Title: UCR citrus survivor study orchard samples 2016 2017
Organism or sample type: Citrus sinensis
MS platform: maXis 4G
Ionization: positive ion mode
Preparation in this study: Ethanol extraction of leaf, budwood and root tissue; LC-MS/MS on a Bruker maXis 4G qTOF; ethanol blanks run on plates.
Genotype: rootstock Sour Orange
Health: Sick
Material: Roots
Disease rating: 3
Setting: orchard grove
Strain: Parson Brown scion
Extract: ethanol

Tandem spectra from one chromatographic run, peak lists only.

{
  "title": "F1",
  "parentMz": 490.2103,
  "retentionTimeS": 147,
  "msms": {"177.0544": 100, "490.2076": 86, "443.2078": 34, "145.0284": 24, "425.1921": 17, "152.1069": 16, "95.0476": 11, "227.0687": 10, "215.1027": 10, "321.0958": 10}
}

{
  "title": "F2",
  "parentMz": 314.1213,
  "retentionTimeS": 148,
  "msms": {"152.0694": 100, "134.0611": 68, "149.0611": 25, "312.0706": 11, "227.0221": 11, "312.0973": 10, "231.0607": 7, "306.9775": 7, "153.0789": 7, "293.0593": 7}
}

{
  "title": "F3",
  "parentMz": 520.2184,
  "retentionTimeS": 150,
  "msms": {"520.2225": 100, "207.0647": 81, "175.0388": 25, "405.0534": 24, "208.0694": 22, "507.5177": 21, "498.4911": 16, "406.0626": 15, "351.1049": 15, "151.0370": 12}
}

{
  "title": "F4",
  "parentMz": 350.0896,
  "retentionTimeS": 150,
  "msms": {"327.0728": 100, "313.0725": 43, "336.0789": 26, "283.0623": 23, "339.0858": 20, "254.0419": 13, "245.0400": 11, "314.0832": 10, "318.0635": 9, "279.0674": 8}
}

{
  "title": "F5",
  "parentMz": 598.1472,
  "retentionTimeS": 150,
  "msms": {"598.1490": 100, "313.0691": 49, "405.0518": 31, "433.1149": 29, "387.0351": 23, "415.1042": 20, "388.0461": 16, "337.0701": 16, "283.0572": 16, "579.1703": 15}
}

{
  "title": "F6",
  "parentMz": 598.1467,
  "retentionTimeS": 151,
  "msms": {"455.0924": 100, "598.1457": 79, "387.0378": 35, "525.1130": 33, "313.0680": 31, "85.0296": 25, "337.1080": 25, "129.0553": 20, "207.0680": 20, "405.0555": 20}
}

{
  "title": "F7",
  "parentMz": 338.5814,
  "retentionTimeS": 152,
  "msms": {"318.0693": 100, "245.0382": 75, "147.0669": 57, "196.0772": 42, "103.0455": 40, "299.0512": 39, "309.0682": 36, "196.0173": 35, "254.0388": 34, "230.1182": 33}
}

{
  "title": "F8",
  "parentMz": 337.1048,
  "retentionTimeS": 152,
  "msms": {"337.1020": 100, "294.9182": 20, "175.0397": 14, "245.0380": 11, "307.0948": 11, "144.0839": 10, "248.1267": 10, "179.9715": 9, "327.0899": 9, "288.8613": 9}
}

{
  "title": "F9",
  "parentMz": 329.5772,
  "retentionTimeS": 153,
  "msms": {"327.0766": 100, "129.0518": 86, "318.0660": 73, "313.0780": 65, "327.1585": 60, "149.0623": 53, "147.0661": 50, "295.0604": 50, "271.0688": 49, "310.0664": 49}
}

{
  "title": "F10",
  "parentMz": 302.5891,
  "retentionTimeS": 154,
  "msms": {"279.0396": 100, "191.0379": 84, "220.0471": 69, "290.0876": 67, "219.0149": 58, "293.0854": 49, "105.0342": 47, "259.0927": 46, "187.0418": 39, "237.0198": 39}
}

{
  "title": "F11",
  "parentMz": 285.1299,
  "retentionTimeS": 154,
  "msms": {"285.1294": 100, "221.0918": 19, "233.8994": 19, "201.0341": 18, "233.0768": 18, "192.1823": 17, "270.9143": 16, "211.7598": 15, "222.0780": 14, "145.0879": 14}
}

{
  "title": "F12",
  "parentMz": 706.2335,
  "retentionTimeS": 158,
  "msms": {"706.2366": 100, "440.1376": 27, "542.1628": 27, "560.1680": 26, "396.1462": 16, "168.1068": 13, "612.6629": 11, "637.1609": 11, "660.2269": 11, "389.1731": 10}
}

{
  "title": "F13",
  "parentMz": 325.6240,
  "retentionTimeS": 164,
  "msms": {"273.0888": 100, "282.0900": 51, "264.0877": 38, "95.0493": 37, "192.0781": 37, "190.0024": 36, "97.9913": 32, "201.0863": 31, "285.1049": 27, "245.0959": 24}
}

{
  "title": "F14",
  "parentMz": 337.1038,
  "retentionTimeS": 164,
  "msms": {"337.1050": 100, "207.0658": 17, "255.0751": 14, "303.2722": 12, "331.8742": 12, "181.0399": 11, "179.0710": 11, "312.9276": 10, "280.0905": 10, "294.9182": 9}
}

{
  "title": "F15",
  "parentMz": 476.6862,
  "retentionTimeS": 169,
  "msms": {"476.6864": 100, "444.6875": 41, "445.1962": 41, "130.0650": 17, "445.6955": 13, "436.1849": 12, "232.1010": 12, "133.0979": 9, "402.1444": 9, "269.0712": 8}
}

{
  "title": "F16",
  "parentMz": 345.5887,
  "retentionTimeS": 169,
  "msms": {"224.1083": 100, "237.0259": 87, "105.0338": 53, "321.0504": 32, "279.0375": 31, "226.9866": 24, "333.0958": 20, "201.0039": 17, "225.1130": 16, "134.0573": 15}
}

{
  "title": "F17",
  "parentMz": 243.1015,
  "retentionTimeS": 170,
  "msms": {"243.0986": 100, "189.0526": 36, "231.0668": 33, "187.0413": 29, "131.0490": 27, "190.0583": 27, "213.0551": 23, "240.0759": 23, "224.1041": 22, "105.0331": 22}
}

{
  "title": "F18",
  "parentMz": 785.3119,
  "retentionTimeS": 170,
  "msms": {"785.3138": 100, "224.1074": 40, "544.2032": 37, "105.0331": 14, "231.0526": 11, "122.0678": 10, "562.2226": 7, "121.0669": 6, "152.1103": 6, "515.9411": 6}
}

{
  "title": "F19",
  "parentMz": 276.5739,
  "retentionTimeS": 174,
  "msms": {"207.0647": 100, "256.0593": 32, "175.0384": 26, "222.0458": 25, "203.0216": 25, "265.0707": 22, "221.0323": 22, "161.0123": 18, "234.9509": 14, "143.0035": 14}
}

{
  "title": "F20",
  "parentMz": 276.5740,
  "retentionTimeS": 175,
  "msms": {"207.0628": 100, "234.9509": 79, "175.0388": 53, "221.0349": 37, "256.0604": 31, "161.0116": 27, "222.0451": 27, "203.0237": 23, "252.9597": 22, "265.0652": 21}
}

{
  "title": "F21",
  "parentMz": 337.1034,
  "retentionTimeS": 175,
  "msms": {"337.1032": 100, "177.0517": 21, "312.9379": 7, "95.0483": 7, "142.0328": 5, "145.0239": 5, "266.1228": 5, "235.0062": 4, "109.0189": 4, "237.0929": 4}
}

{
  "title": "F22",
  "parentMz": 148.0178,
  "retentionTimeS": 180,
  "msms": {"130.0070": 100, "148.0157": 70, "130.0886": 69, "124.0188": 64, "78.9967": 51, "125.0047": 39, "120.0269": 35, "106.0401": 25, "93.0501": 21, "119.0507": 17}
}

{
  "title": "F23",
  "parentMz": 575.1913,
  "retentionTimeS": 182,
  "msms": {"299.0895": 100, "299.1218": 20, "300.0926": 13, "299.0573": 11, "515.3839": 10, "269.0754": 10, "301.1010": 10, "387.1269": 9, "433.8436": 8, "572.2674": 8}
}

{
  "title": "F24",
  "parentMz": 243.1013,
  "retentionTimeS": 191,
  "msms": {"243.0992": 100, "189.0552": 35, "120.0793": 24, "224.1007": 21, "215.0728": 17, "188.0753": 16, "105.0366": 16, "161.0651": 14, "177.0524": 12, "177.1289": 12}
}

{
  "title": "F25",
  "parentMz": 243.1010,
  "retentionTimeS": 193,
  "msms": {"243.0992": 100, "189.0548": 38, "219.0769": 18, "120.0809": 13, "131.0493": 13, "117.0721": 12, "220.9782": 9, "94.0775": 8, "152.0588": 8, "159.0521": 8}
}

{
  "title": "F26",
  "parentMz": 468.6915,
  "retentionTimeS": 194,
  "msms": {"468.6889": 100, "304.0808": 20, "130.0650": 19, "466.1286": 15, "289.0573": 11, "467.1877": 10, "454.6801": 8, "460.1767": 8, "305.0812": 5, "243.0500": 4}
}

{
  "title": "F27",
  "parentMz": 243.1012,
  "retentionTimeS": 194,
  "msms": {"243.1009": 100, "131.0508": 20, "189.0567": 17, "158.9934": 15, "187.0340": 15, "211.0704": 14, "120.0792": 13, "202.0569": 13, "105.0724": 13, "161.1340": 12}
}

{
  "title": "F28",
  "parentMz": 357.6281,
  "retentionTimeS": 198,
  "msms": {"230.0977": 100, "299.1279": 61, "186.1069": 53, "189.0548": 31, "283.1039": 28, "257.1145": 27, "127.0335": 25, "177.0535": 23, "131.0480": 13, "280.0311": 12}
}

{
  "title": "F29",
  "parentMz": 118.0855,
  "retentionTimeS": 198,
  "msms": {"118.0870": 100, "107.9341": 7}
}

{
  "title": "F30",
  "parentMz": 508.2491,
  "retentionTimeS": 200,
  "msms": {"508.2525": 100, "281.0787": 64, "130.0635": 46, "159.0932": 42, "119.0486": 30, "242.1206": 28, "499.2303": 25, "451.7308": 25, "494.7587": 22, "231.0604": 21}
}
